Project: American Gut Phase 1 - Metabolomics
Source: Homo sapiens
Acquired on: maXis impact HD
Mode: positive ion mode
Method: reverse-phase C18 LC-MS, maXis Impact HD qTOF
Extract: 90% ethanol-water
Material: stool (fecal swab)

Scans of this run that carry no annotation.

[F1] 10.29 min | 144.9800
MZ = np.array([103.9538, 121.9352, 121.9661, 122.9653, 131.9618, 144.9812])
height = np.array([2, 1, 100, 1, 10, 18])

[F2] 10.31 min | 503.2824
MZ = np.array([107.0672, 113.1332, 163.1159, 400.2486, 433.1964, 436.9578, 441.1833, 457.2736, 495.8370, 500.1643, 500.5097, 501.2568, 501.3661, 501.4465, 501.7600, 503.2818])
height = np.array([3, 3, 3, 3, 3, 2, 2, 9, 2, 3, 3, 3, 16, 3, 3, 100])

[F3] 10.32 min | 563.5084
MZ = np.array([83.0517, 83.0839, 85.1025, 124.9370, 181.1604, 189.1229, 198.1509, 281.2633, 282.2815, 283.2782, 298.2726, 309.3486, 310.3090, 311.3186, 411.2597, 515.3185, 516.3320, 518.9581, 559.7959, 560.3797, 560.5145, 561.3245])
height = np.array([4, 4, 5, 4, 4, 4, 4, 5, 8, 5, 4, 5, 16, 8, 4, 10, 6, 5, 4, 27, 5, 100])

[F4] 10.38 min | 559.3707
MZ = np.array([87.0439, 125.0686, 203.1268, 210.0671, 237.0278, 266.1454, 281.2672, 304.1681, 307.9174, 319.1338, 330.8452, 354.9818, 457.2783, 512.2922, 515.3239, 523.2713, 556.3517, 556.3871, 556.4272, 556.4736, 557.3562, 557.4536])
height = np.array([58, 79, 86, 51, 58, 77, 74, 51, 49, 53, 51, 65, 60, 53, 86, 79, 100, 88, 67, 56, 77, 74])

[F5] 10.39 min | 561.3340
MZ = np.array([140.0452, 237.9795, 282.2798, 298.2797, 310.3160, 341.1416, 371.2449, 391.0180, 391.2691, 419.1552, 439.2056, 443.3210, 470.2352, 515.2847, 515.3201, 515.3472, 516.3553, 558.5401, 558.9700, 559.3813, 559.5195, 559.7197])
height = np.array([5, 4, 7, 5, 9, 4, 5, 4, 7, 3, 6, 5, 4, 4, 4, 4, 4, 4, 6, 100, 41, 5])

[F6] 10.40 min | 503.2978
MZ = np.array([107.0841, 143.0651, 268.9974, 322.9160, 351.2097, 353.2057, 388.2154, 419.0671, 437.1998, 457.2077, 457.2899, 457.3812, 458.2907, 459.3412, 499.2427, 501.3361, 501.3695])
height = np.array([27, 24, 25, 35, 25, 37, 21, 23, 36, 27, 45, 27, 52, 56, 20, 51, 100])

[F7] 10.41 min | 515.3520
MZ = np.array([86.1026, 216.1145, 256.2725, 257.2748, 327.1945, 349.1868, 369.3358, 373.3780, 381.2992, 409.2123, 428.3130, 453.3257, 457.2820, 468.9582, 469.2989, 471.2940, 476.3889, 495.5469, 496.3806, 511.2442, 513.3347, 513.5095])
height = np.array([32, 32, 39, 42, 24, 44, 29, 39, 33, 26, 26, 26, 25, 25, 29, 25, 32, 33, 51, 26, 47, 100])

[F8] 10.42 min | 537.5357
MZ = np.array([174.0878, 215.1741, 280.7622, 281.2929, 282.2401, 282.2809, 283.2862, 284.2946, 299.3099, 339.3442, 371.1751, 381.7991, 386.3024, 422.8233, 466.8154, 472.3341, 479.3322, 480.3378, 489.8033, 518.9826, 535.3255, 537.5411])
height = np.array([8, 7, 10, 24, 7, 100, 31, 6, 30, 8, 7, 13, 7, 7, 6, 9, 10, 10, 19, 7, 12, 99])

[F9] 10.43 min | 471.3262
MZ = np.array([202.9916, 216.9173, 283.1691, 314.3223, 382.9521, 425.3340, 425.9865, 449.3294, 450.8072, 450.8445, 450.9776, 452.9510, 455.3537, 468.3094, 468.4470, 469.2878, 469.3171, 469.4391, 471.3302])
height = np.array([4, 4, 3, 8, 5, 3, 6, 4, 6, 3, 4, 3, 4, 9, 3, 5, 5, 4, 100])

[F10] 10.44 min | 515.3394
MZ = np.array([134.0935, 167.0108, 274.9268, 289.1178, 302.9067, 309.8089, 381.7922, 383.1992, 469.2956, 473.2751, 496.9752, 498.3608, 512.3311, 513.3223, 513.3804])
height = np.array([54, 43, 57, 46, 87, 48, 41, 76, 39, 48, 61, 48, 70, 63, 100])

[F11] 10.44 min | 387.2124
MZ = np.array([123.0440, 271.0581, 283.1670, 329.9604, 341.1992, 355.2499, 365.2543, 381.6704, 385.2107, 385.2571])
height = np.array([26, 17, 31, 25, 64, 28, 19, 19, 21, 100])

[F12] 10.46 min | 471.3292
MZ = np.array([80.9497, 81.0708, 161.1343, 161.1586, 254.1504, 337.2359, 350.1946, 397.1398, 428.9833, 430.8180, 433.0068, 468.3492, 468.4281, 469.3394, 471.3294])
height = np.array([5, 5, 3, 2, 4, 3, 3, 4, 5, 3, 3, 5, 5, 5, 100])

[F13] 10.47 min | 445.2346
MZ = np.array([83.0847, 117.0872, 177.0494, 227.1026, 281.1767, 371.2404, 378.2360, 384.2211, 399.2354, 400.1711, 400.2546, 413.2143, 426.1858, 427.0003, 443.2275, 443.2994, 443.3324])
height = np.array([15, 14, 16, 10, 19, 17, 18, 13, 49, 10, 18, 9, 16, 11, 14, 100, 88])

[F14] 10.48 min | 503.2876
MZ = np.array([161.1331, 205.1598, 216.1136, 235.1032, 247.1701, 263.2704, 332.9931, 339.2907, 357.2647, 437.2406, 457.2356, 457.2709, 457.9657, 458.2872, 462.2059, 498.2903, 501.3447, 501.3701])
height = np.array([22, 15, 14, 23, 16, 14, 23, 16, 13, 22, 27, 40, 19, 36, 19, 17, 63, 100])

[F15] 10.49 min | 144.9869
MZ = np.array([116.9687, 118.9669, 121.8735, 121.9662, 122.1363, 122.9735, 123.9640, 129.9619, 131.9617])
height = np.array([2, 2, 2, 100, 1, 3, 2, 2, 11])

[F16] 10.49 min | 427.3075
MZ = np.array([117.0814, 183.9909, 203.1185, 221.0476, 233.0439, 286.1353, 289.1726, 319.3007, 360.9747, 367.1671, 379.3073, 380.3014, 387.0789, 387.6779, 403.8807, 424.4560, 425.2031, 425.2399, 425.3619, 427.3025])
height = np.array([10, 9, 7, 6, 8, 10, 11, 8, 7, 7, 5, 6, 6, 18, 8, 7, 5, 6, 8, 100])

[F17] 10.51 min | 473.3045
MZ = np.array([99.0424, 142.9323, 284.1691, 290.7255, 336.2201, 339.3355, 399.2003, 419.2433, 425.3094, 463.7240, 470.2675, 471.0020, 471.2162, 471.2735, 471.3309, 473.3065])
height = np.array([6, 7, 5, 4, 5, 4, 4, 8, 4, 3, 4, 4, 6, 10, 100, 42])
